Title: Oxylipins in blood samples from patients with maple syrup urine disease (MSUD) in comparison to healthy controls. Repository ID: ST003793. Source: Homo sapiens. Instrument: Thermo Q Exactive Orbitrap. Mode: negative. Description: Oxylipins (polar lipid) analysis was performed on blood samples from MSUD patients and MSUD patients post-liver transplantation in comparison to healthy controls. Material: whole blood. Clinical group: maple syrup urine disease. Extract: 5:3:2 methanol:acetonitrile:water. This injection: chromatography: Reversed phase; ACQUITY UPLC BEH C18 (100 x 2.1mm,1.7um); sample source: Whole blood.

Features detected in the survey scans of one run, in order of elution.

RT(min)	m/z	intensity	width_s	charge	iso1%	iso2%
5.56	726.399	7.4e4	4	1	49	-
5.56	174.860	7.4e4	11	-	-	-
5.56	483.299	6.5e4	3	-	-	-
5.56	656.393	6.1e4	4	-	-	-
5.56	182.861	5.9e4	9	-	-	-
5.56	259.242	5.8e4	2	-	-	-
5.56	176.858	5.4e4	12	-	-	-
5.57	349.239	1.8e5	3	-	-	-
5.57	692.378	1.7e5	4	1	41	-
5.57	660.388	9.0e4	4	1	31	-
5.57	629.455	6.6e4	2	-	-	-
5.57	304.222	6.3e4	2	-	-	-
5.57	630.303	5.6e4	3	-	-	-
5.57	668.377	3.7e5	4	1	35	-
5.57	626.330	2.7e5	4	1	38	-
5.57	607.474	2.7e5	2	1	39	-
5.57	708.446	2.6e5	4	1	43	-
5.57	604.362	1.5e5	3	1	26	-
5.57	732.445	1.2e5	3	1	36	-
5.57	339.210	8.1e4	2	-	-	-
5.58	395.257	2.1e5	3	1	22	-
5.58	573.452	1.3e5	4	1	51	-
5.58	660.353	1.1e5	3	1	28	-
5.58	681.297	8.7e4	3	-	-	-
5.58	473.283	8.2e4	2	-	-	-
5.58	212.849	7.0e4	7	-	-	-
5.58	532.304	6.8e4	3	-	-	-
5.58	108.995	1.2e5	2	-	-	-
5.58	644.319	9.8e4	4	1	42	-
5.59	537.416	5.8e5	3	1	38	-
5.59	546.281	5.4e5	3	1	26	-
5.59	650.404	2.1e5	3	1	36	-
5.59	744.410	1.9e5	3	1	49	-
5.59	152.994	1.2e5	2	-	-	-
5.59	589.285	8.0e4	6	-	-	-
5.59	592.288	6.4e4	3	-	-	-
5.59	612.332	5.5e4	3	-	-	-
5.60	241.217	5.9e5	3	1	17	-
5.60	437.267	3.6e5	3	1	22	-
5.60	648.352	2.6e5	4	1	35	-
